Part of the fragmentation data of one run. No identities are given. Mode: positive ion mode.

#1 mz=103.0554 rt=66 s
77.040 / 100
95.050 / 12
103.055 / 13

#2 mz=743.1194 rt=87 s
105.070 / 9
122.096 / 25
150.094 / 4
152.057 / 5
189.087 / 5
303.139 / 4
461.076 / 5
622.028 / 100
623.030 / 21
624.039 / 9

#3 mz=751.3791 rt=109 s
91.043 / 40
95.062 / 38
129.051 / 63
226.085 / 96
244.166 / 66
259.073 / 39
266.060 / 38
292.127 / 42
301.189 / 94
328.047 / 47
386.230 / 40
444.473 / 52
451.193 / 51
469.278 / 100
492.175 / 43
540.007 / 63
567.073 / 43
602.023 / 37
634.890 / 41
667.185 / 47
691.909 / 46
748.272 / 40

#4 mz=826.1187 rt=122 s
188.072 / 32
205.098 / 22
622.030 / 100
623.032 / 14

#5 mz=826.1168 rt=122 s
188.071 / 36
205.098 / 13
622.030 / 100
623.031 / 12

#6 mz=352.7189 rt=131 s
84.083 / 88
86.098 / 46
110.071 / 37
113.096 / 17
120.082 / 26
129.107 / 100
136.077 / 24
140.088 / 13
143.119 / 20
163.106 / 13
167.122 / 28
178.137 / 13
183.070 / 13
195.116 / 13
202.112 / 16
208.107 / 13
209.096 / 15
219.121 / 17
225.102 / 15
231.122 / 27
304.216 / 17
309.154 / 13

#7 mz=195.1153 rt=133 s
84.080 / 5
98.062 / 46
107.050 / 59
135.046 / 100
136.047 / 10
137.048 / 7
153.102 / 5
170.134 / 4
195.115 / 33

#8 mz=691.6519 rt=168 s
86.099 / 41
87.058 / 29
120.083 / 44
189.126 / 28
226.125 / 34
228.138 / 51
263.137 / 28
270.160 / 43
284.126 / 66
285.125 / 29
380.200 / 31
385.707 / 31
390.219 / 28
390.734 / 31
397.211 / 100
435.221 / 29
442.725 / 29
443.240 / 49
447.741 / 43
496.279 / 57
657.313 / 74
658.323 / 34

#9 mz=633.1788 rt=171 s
120.078 / 2
129.105 / 2
136.076 / 1
153.021 / 2
224.139 / 2
243.137 / 2
284.127 / 2
303.099 / 1
318.043 / 1
325.073 / 4
331.099 / 14
332.107 / 2
369.214 / 2
390.225 / 2
390.722 / 1
401.106 / 1
414.235 / 2
476.115 / 1
483.117 / 4
487.118 / 2
631.156 / 2
633.178 / 100

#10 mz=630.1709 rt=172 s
84.079 / 5
85.031 / 6
86.097 / 6
129.055 / 16
301.080 / 5
303.086 / 100
304.092 / 21
316.070 / 10
325.072 / 26
326.073 / 5
331.102 / 55
345.095 / 8
377.052 / 12
395.067 / 6
401.069 / 9
413.153 / 5
476.114 / 22
477.126 / 5
483.108 / 23
487.120 / 6
503.088 / 8
589.115 / 5

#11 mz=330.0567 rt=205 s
92.050 / 39
103.056 / 35
110.074 / 33
154.066 / 34
156.012 / 60
156.080 / 100
177.047 / 79
216.004 / 42
223.100 / 40
240.016 / 33
241.091 / 40
245.068 / 22
253.060 / 21
256.064 / 38
264.901 / 52
269.833 / 26
273.121 / 26
275.979 / 51
276.947 / 49
286.118 / 61
311.084 / 68

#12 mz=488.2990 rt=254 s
85.029 / 3
120.083 / 3
147.123 / 2
180.989 / 3
188.029 / 4
236.945 / 2
240.101 / 3
302.938 / 3
316.006 / 3
323.830 / 5
330.885 / 3
341.189 / 3
383.268 / 4
396.279 / 2
402.853 / 3
413.267 / 14
415.277 / 2
435.209 / 3
462.813 / 4
470.296 / 11
472.300 / 2
488.297 / 100

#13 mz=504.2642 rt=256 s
136.019 / 4
141.135 / 4
187.144 / 3
231.166 / 3
243.012 / 5
264.874 / 3
267.910 / 4
276.952 / 3
295.039 / 3
339.873 / 3
344.059 / 5
348.880 / 3
350.183 / 6
367.041 / 5
395.474 / 4
396.192 / 3
400.136 / 3
418.778 / 3
440.255 / 6
461.234 / 3
486.250 / 14
504.264 / 100

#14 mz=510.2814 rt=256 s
87.102 / 5
169.094 / 4
170.099 / 4
212.875 / 5
257.119 / 4
261.117 / 4
298.895 / 4
324.891 / 4
333.867 / 5
336.863 / 4
381.225 / 4
420.936 / 4
426.244 / 5
426.838 / 4
429.869 / 4
456.255 / 5
467.207 / 4
469.262 / 4
474.254 / 10
504.253 / 4
504.302 / 6
510.279 / 100

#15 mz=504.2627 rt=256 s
80.949 / 8
86.099 / 9
120.002 / 9
137.069 / 7
153.130 / 13
157.089 / 7
193.046 / 7
227.175 / 12
231.029 / 10
266.895 / 12
304.728 / 11
311.832 / 9
312.233 / 10
348.887 / 8
387.110 / 6
395.965 / 7
462.739 / 8
472.287 / 6
486.253 / 8
488.330 / 8
501.261 / 8
504.264 / 100

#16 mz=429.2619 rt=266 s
90.977 / 13
123.117 / 7
135.002 / 6
156.951 / 5
157.007 / 6
162.987 / 6
238.171 / 4
244.875 / 5
245.134 / 4
259.946 / 10
319.986 / 5
327.082 / 7
327.982 / 6
334.949 / 5
341.203 / 5
363.691 / 5
368.013 / 5
368.453 / 5
385.056 / 7
429.260 / 100

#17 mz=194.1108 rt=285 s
76.929 / 7
92.901 / 6
107.050 / 100
121.027 / 7
131.981 / 8
135.046 / 60
136.917 / 6
161.960 / 8

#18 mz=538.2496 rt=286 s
120.081 / 8
128.954 / 17
140.070 / 9
159.121 / 11
169.929 / 11
200.955 / 18
317.175 / 9
323.095 / 11
324.898 / 7
330.879 / 9
339.103 / 9
376.202 / 8
391.103 / 7
392.888 / 8
421.019 / 9
475.881 / 10
502.225 / 13
503.229 / 18
520.251 / 18
521.267 / 13
526.677 / 8
538.251 / 100

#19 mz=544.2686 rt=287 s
87.109 / 3
90.974 / 2
120.085 / 3
121.102 / 3
135.004 / 2
232.904 / 3
296.880 / 2
300.829 / 2
304.853 / 3
318.701 / 2
319.844 / 3
328.840 / 2
330.951 / 2
342.920 / 2
391.139 / 4
432.850 / 3
437.839 / 2
500.208 / 2
509.274 / 3
510.255 / 2
541.446 / 2
544.268 / 100

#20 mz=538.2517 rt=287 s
136.931 / 4
142.904 / 4
144.946 / 4
145.012 / 3
178.887 / 6
212.140 / 5
248.876 / 5
263.926 / 5
284.049 / 4
306.872 / 2
358.847 / 4
377.869 / 4
400.925 / 4
449.002 / 5
476.781 / 4
494.685 / 5
499.129 / 4
502.223 / 10
520.243 / 17
521.196 / 3
521.248 / 10
538.253 / 100

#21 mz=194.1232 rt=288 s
77.042 / 8
95.053 / 5
105.051 / 5
107.051 / 72
108.053 / 6
121.068 / 9
123.014 / 5
123.959 / 4
131.956 / 5
133.070 / 7
133.966 / 6
135.046 / 100
136.052 / 9
139.088 / 8
150.100 / 7
194.121 / 8

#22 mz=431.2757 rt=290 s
90.977 / 8
93.071 / 6
188.947 / 7
192.943 / 6
203.179 / 6
213.156 / 4
226.957 / 5
259.054 / 5
274.150 / 5
284.914 / 6
288.949 / 3
289.981 / 9
292.870 / 9
316.948 / 5
329.996 / 6
374.878 / 6
406.061 / 5
429.214 / 3
429.235 / 4
429.269 / 4
431.277 / 100

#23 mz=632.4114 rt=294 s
245.154 / 4
355.264 / 100
356.267 / 25
373.275 / 25
374.276 / 6
431.276 / 18
447.244 / 13
448.247 / 7
465.255 / 23
466.258 / 9
483.260 / 5

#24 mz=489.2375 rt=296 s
80.950 / 34
82.945 / 10
100.075 / 8
213.159 / 14
215.182 / 9
319.236 / 9
355.256 / 9
411.230 / 26
429.239 / 23
431.277 / 100
432.285 / 25
432.335 / 16
433.243 / 18
434.244 / 11
435.253 / 9
447.240 / 51
448.244 / 8
453.260 / 30
454.264 / 10
465.257 / 82
483.271 / 23
489.238 / 16

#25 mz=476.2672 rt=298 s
143.090 / 10
213.166 / 9
338.262 / 11
355.264 / 100
356.268 / 20
357.263 / 9
373.270 / 9
377.239 / 9
398.094 / 8
401.749 / 8
420.232 / 9
428.216 / 10
431.276 / 17
432.282 / 24
445.208 / 9
447.242 / 43
448.245 / 20
456.749 / 8
458.250 / 9
465.251 / 54
466.252 / 26
467.290 / 8

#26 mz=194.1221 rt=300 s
105.045 / 7
106.075 / 6
107.050 / 73
108.053 / 17
115.030 / 8
134.893 / 5
135.011 / 7
135.047 / 100
135.834 / 4
136.047 / 6
143.003 / 6
172.951 / 8
176.084 / 8
179.121 / 5
180.911 / 6

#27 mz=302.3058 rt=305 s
88.079 / 9
102.095 / 16
106.087 / 19
128.954 / 7
133.100 / 8
148.898 / 8
160.924 / 6
170.071 / 8
189.912 / 10
195.020 / 5
207.080 / 11
216.875 / 10
221.072 / 8
223.930 / 9
255.886 / 9
258.284 / 8
277.104 / 5
284.296 / 18
285.309 / 7
302.305 / 100

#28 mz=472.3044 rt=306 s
87.050 / 1
123.118 / 1
136.913 / 1
280.914 / 2
281.150 / 1
290.195 / 1
290.977 / 1
298.896 / 1
338.810 / 2
343.005 / 1
350.829 / 1
352.981 / 1
374.147 / 2
397.271 / 14
412.271 / 1
415.292 / 2
432.289 / 1
433.280 / 1
449.258 / 1
454.293 / 7
455.302 / 5
472.304 / 100

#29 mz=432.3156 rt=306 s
105.073 / 36
109.104 / 79
123.117 / 36
145.101 / 57
149.132 / 62
161.137 / 51
184.097 / 35
189.167 / 49
232.175 / 34
239.182 / 84
245.195 / 45
278.179 / 48
306.196 / 33
309.177 / 35
321.253 / 86
322.261 / 40
339.264 / 100
348.922 / 35
357.272 / 35
373.211 / 35
377.054 / 35
414.296 / 65

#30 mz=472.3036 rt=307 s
120.990 / 2
126.129 / 2
180.138 / 3
198.104 / 3
288.902 / 3
308.010 / 3
321.164 / 2
335.053 / 2
355.148 / 3
356.251 / 2
397.280 / 10
397.319 / 2
398.259 / 2
398.288 / 4
407.151 / 2
409.918 / 2
417.233 / 2
429.188 / 2
431.281 / 4
454.292 / 8
455.292 / 8
472.303 / 100

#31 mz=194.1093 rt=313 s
84.083 / 6
97.027 / 5
104.063 / 4
107.050 / 37
110.095 / 5
118.923 / 4
134.059 / 4
135.045 / 100
136.047 / 5
151.067 / 5
153.062 / 4
172.949 / 5
179.092 / 5

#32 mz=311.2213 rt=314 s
84.958 / 8
114.954 / 10
119.954 / 12
143.015 / 7
155.054 / 17
156.981 / 11
186.915 / 6
192.910 / 12
228.028 / 6
240.079 / 7
255.873 / 8
264.877 / 9
267.794 / 9
272.882 / 7
277.113 / 6
311.218 / 100

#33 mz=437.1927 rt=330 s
80.948 / 8
134.998 / 7
166.090 / 6
184.988 / 5
216.909 / 5
232.978 / 5
234.893 / 7
236.870 / 7
238.963 / 8
249.982 / 9
264.967 / 5
288.900 / 6
294.933 / 7
315.796 / 6
322.915 / 9
324.809 / 8
337.160 / 5
358.210 / 6
407.182 / 6
421.212 / 8
435.245 / 5
437.192 / 100

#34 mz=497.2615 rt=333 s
83.061 / 36
110.065 / 11
124.993 / 7
131.003 / 10
134.925 / 11
158.964 / 9
161.018 / 18
188.915 / 7
218.950 / 7
254.072 / 9
298.918 / 8
360.939 / 7
394.803 / 6
397.923 / 12
399.090 / 8
410.258 / 7
420.177 / 11
437.195 / 100
438.198 / 48
443.208 / 8
454.154 / 7
473.798 / 8

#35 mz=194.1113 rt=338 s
93.072 / 9
96.052 / 7
105.074 / 8
107.048 / 28
112.958 / 5
135.045 / 100
136.049 / 23
136.932 / 6
141.967 / 6
150.054 / 6
155.976 / 11

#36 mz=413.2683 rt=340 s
107.087 / 13
119.088 / 10
128.957 / 6
131.089 / 7
132.928 / 7
173.012 / 6
213.102 / 12
236.853 / 5
246.870 / 4
255.100 / 7
266.986 / 6
268.793 / 6
386.894 / 5
411.243 / 5
413.263 / 100

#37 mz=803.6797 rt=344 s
86.098 / 35
102.976 / 12
134.085 / 10
158.965 / 30
184.073 / 100
185.075 / 10
207.011 / 16
210.854 / 16
218.904 / 16
226.957 / 11
240.097 / 15
326.921 / 10
342.917 / 11
364.892 / 13
455.940 / 10
512.821 / 14
539.343 / 14
583.371 / 13
615.131 / 16
622.023 / 10
690.948 / 11
703.298 / 10

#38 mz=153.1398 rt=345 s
85.075 / 5
96.080 / 6
96.938 / 6
97.076 / 8
107.071 / 10
108.069 / 5
125.109 / 13
126.113 / 6
134.942 / 7
153.139 / 100

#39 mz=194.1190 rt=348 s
81.072 / 6
84.958 / 5
101.961 / 5
105.068 / 11
107.050 / 74
108.057 / 5
120.096 / 5
120.967 / 5
135.045 / 100
149.107 / 8
153.101 / 6
159.006 / 5
194.119 / 4

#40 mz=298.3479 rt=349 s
140.920 / 5
143.088 / 4
164.924 / 4
170.929 / 5
175.023 / 7
176.940 / 4
184.891 / 3
186.225 / 60
191.884 / 3
298.346 / 100

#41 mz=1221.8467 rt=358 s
437.265 / 74
438.268 / 16
824.543 / 13
825.547 / 13
826.547 / 9
827.539 / 5
829.557 / 100
830.560 / 55
831.563 / 14

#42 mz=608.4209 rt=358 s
201.163 / 8
207.138 / 4
209.154 / 5
339.262 / 6
357.279 / 100
358.283 / 22
359.279 / 8
431.253 / 19
449.261 / 32
467.266 / 10
468.266 / 7

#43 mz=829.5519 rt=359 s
184.074 / 5
415.272 / 5
416.286 / 5
437.196 / 22
437.266 / 100
438.204 / 10
438.263 / 30
450.255 / 6
455.283 / 4
829.550 / 6

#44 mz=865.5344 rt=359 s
80.950 / 27
120.083 / 8
342.212 / 5
415.160 / 4
415.286 / 4
437.261 / 35
438.263 / 8
450.253 / 5
471.241 / 4
473.242 / 100
474.244 / 35
475.242 / 46
476.241 / 11
667.653 / 4
671.151 / 4
686.954 / 4
725.223 / 5
827.547 / 4
845.526 / 4

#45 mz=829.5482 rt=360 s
184.077 / 16
226.947 / 4
357.274 / 4
415.289 / 9
416.253 / 5
437.189 / 13
437.264 / 100
438.197 / 8
438.272 / 28
757.521 / 6
829.550 / 12

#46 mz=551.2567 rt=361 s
114.093 / 5
128.958 / 7
135.125 / 7
157.084 / 13
176.979 / 5
224.977 / 4
245.088 / 5
356.858 / 6
411.215 / 4
415.289 / 4
431.239 / 9
436.963 / 4
437.265 / 100
438.232 / 8
438.267 / 40
439.253 / 5
471.152 / 4
505.252 / 8
509.212 / 4
511.229 / 7

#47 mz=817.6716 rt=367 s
86.099 / 5
140.938 / 4
157.085 / 6
184.074 / 100
185.079 / 15
193.048 / 5
226.954 / 12
240.062 / 4
264.275 / 7
283.023 / 6
336.841 / 5
337.174 / 4
346.817 / 6
438.869 / 5
453.247 / 5
527.527 / 5
543.813 / 6
552.533 / 5
553.530 / 7
600.883 / 4
614.998 / 5
643.998 / 5

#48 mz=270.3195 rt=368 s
97.105 / 38
176.897 / 71
181.109 / 83
186.226 / 100
187.223 / 56
200.941 / 54
226.122 / 51
253.111 / 33
254.247 / 44

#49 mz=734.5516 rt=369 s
86.101 / 15
133.971 / 5
140.071 / 5
184.075 / 100
185.073 / 9
217.092 / 5
226.953 / 6
287.967 / 5
304.987 / 4
310.928 / 4
327.897 / 5
350.877 / 5
398.894 / 5
423.102 / 4
447.091 / 4
588.354 / 4
591.154 / 5
605.232 / 4

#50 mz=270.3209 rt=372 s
99.044 / 6
102.131 / 5
148.113 / 7
156.088 / 6
165.025 / 5
175.148 / 5
184.210 / 5
186.224 / 17
213.942 / 4
229.049 / 8
244.121 / 5
270.317 / 100

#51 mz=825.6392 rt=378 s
147.987 / 12
184.076 / 100
200.954 / 20
226.953 / 35
273.967 / 11
336.929 / 15
414.898 / 11
521.229 / 13
566.237 / 11
598.539 / 14
642.582 / 27
643.584 / 23
644.580 / 11
682.812 / 11
685.031 / 11
687.617 / 11
697.489 / 11
766.564 / 35
766.609 / 18
767.576 / 21
768.571 / 13
825.643 / 23

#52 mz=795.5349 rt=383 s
90.978 / 19
125.002 / 13
146.986 / 27
184.069 / 23
187.078 / 10
192.918 / 14
200.950 / 20
227.960 / 12
279.844 / 17
280.316 / 13
321.872 / 9
450.879 / 10
488.899 / 10
531.231 / 13
564.669 / 10
566.557 / 10
615.817 / 10
641.214 / 15
646.982 / 13
715.782 / 12
752.782 / 12
795.543 / 100

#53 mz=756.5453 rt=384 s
95.086 / 5
97.103 / 4
146.984 / 21
167.035 / 4
174.954 / 4
184.074 / 100
216.104 / 5
216.948 / 5
226.947 / 6
252.263 / 4
421.233 / 5
437.198 / 4
551.510 / 14
570.512 / 7
571.519 / 6
573.487 / 16
574.513 / 6
695.549 / 4
698.475 / 7
753.602 / 5
756.551 / 10

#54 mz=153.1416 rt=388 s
98.086 / 3
111.095 / 6
112.102 / 4
125.109 / 11
153.139 / 100

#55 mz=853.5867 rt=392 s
184.072 / 36
186.914 / 15
200.953 / 22
204.089 / 21
226.949 / 17
252.246 / 16
265.264 / 14
300.889 / 15
320.865 / 14
333.202 / 13
374.923 / 15
376.903 / 19
495.766 / 13
582.871 / 16
623.126 / 13
668.582 / 18
718.463 / 13
722.561 / 20
792.580 / 27
793.625 / 13
851.666 / 50
853.586 / 100

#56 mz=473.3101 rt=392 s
90.979 / 6
98.099 / 6
200.958 / 18
201.954 / 9
226.949 / 8
249.179 / 5
268.834 / 7
274.831 / 6
297.122 / 6
301.102 / 10
341.204 / 6
415.305 / 9
419.359 / 6
426.149 / 6
437.260 / 6
457.297 / 7
470.396 / 12
473.310 / 100

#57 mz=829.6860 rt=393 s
86.098 / 5
125.005 / 5
146.982 / 6
184.075 / 100
185.080 / 19
186.080 / 5
226.952 / 5
352.916 / 4
566.550 / 7
642.579 / 12
643.583 / 17
766.570 / 12
767.576 / 7
825.639 / 5

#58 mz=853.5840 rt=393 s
90.979 / 18
146.986 / 17
158.937 / 12
158.968 / 25
174.957 / 17
184.075 / 84
200.953 / 21
204.095 / 13
226.948 / 24
288.928 / 13
310.930 / 12
336.928 / 12
378.921 / 19
437.277 / 12
446.901 / 25
668.612 / 39
669.584 / 19
792.584 / 47
793.577 / 24
794.613 / 16
851.644 / 16
853.585 / 100

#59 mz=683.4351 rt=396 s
148.066 / 7
150.054 / 8
173.087 / 6
184.888 / 15
226.951 / 14
238.188 / 5
336.927 / 6
346.252 / 7
356.062 / 6
371.108 / 8
385.200 / 6
399.025 / 8
445.389 / 8
489.210 / 5
588.544 / 9
592.994 / 7
596.162 / 6
651.404 / 7
662.348 / 9
664.603 / 6
680.525 / 8
683.437 / 100

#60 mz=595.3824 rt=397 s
158.963 / 6
162.981 / 5
170.000 / 6
184.888 / 6
200.957 / 12
213.058 / 9
216.943 / 6
252.873 / 13
253.062 / 5
253.877 / 9
256.984 / 6
283.265 / 6
309.158 / 6
321.873 / 8
331.186 / 5
417.265 / 5
457.280 / 8
459.254 / 8
591.358 / 8
592.414 / 5
593.476 / 5
595.384 / 100

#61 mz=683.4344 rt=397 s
158.967 / 11
184.892 / 10
204.957 / 9
217.154 / 8
238.931 / 10
251.238 / 11
265.278 / 8
273.016 / 11
286.106 / 12
293.297 / 11
345.200 / 10
349.109 / 9
355.071 / 15
361.278 / 12
377.238 / 10
411.760 / 13
480.190 / 9
536.214 / 9
542.495 / 10
599.100 / 8
679.952 / 8
683.433 / 100

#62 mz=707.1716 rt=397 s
125.001 / 4
174.954 / 7
183.791 / 4
184.074 / 100
185.077 / 11
200.955 / 13
264.283 / 4
650.922 / 5
707.174 / 21

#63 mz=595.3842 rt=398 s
120.993 / 11
140.959 / 9
184.892 / 16
185.080 / 8
211.128 / 7
226.953 / 14
252.874 / 17
253.873 / 13
282.881 / 7
284.858 / 10
290.947 / 11
331.173 / 9
333.008 / 10
343.220 / 8
348.903 / 8
384.184 / 9
385.380 / 11
422.696 / 8
461.189 / 9
507.326 / 8
593.347 / 7
595.379 / 100

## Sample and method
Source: Propionibacterium acidifaciens
Acquired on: maXis
Study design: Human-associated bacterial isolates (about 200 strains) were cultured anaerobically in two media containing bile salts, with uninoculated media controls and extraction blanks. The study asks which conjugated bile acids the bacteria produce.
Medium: fecal culture medium with bile salts
Strain: Propionibacterium acidifaciens F0233
Time: 72 h anaerobic incubation
Method: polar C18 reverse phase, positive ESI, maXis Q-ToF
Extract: methanol
Material: bacterial culture
Project: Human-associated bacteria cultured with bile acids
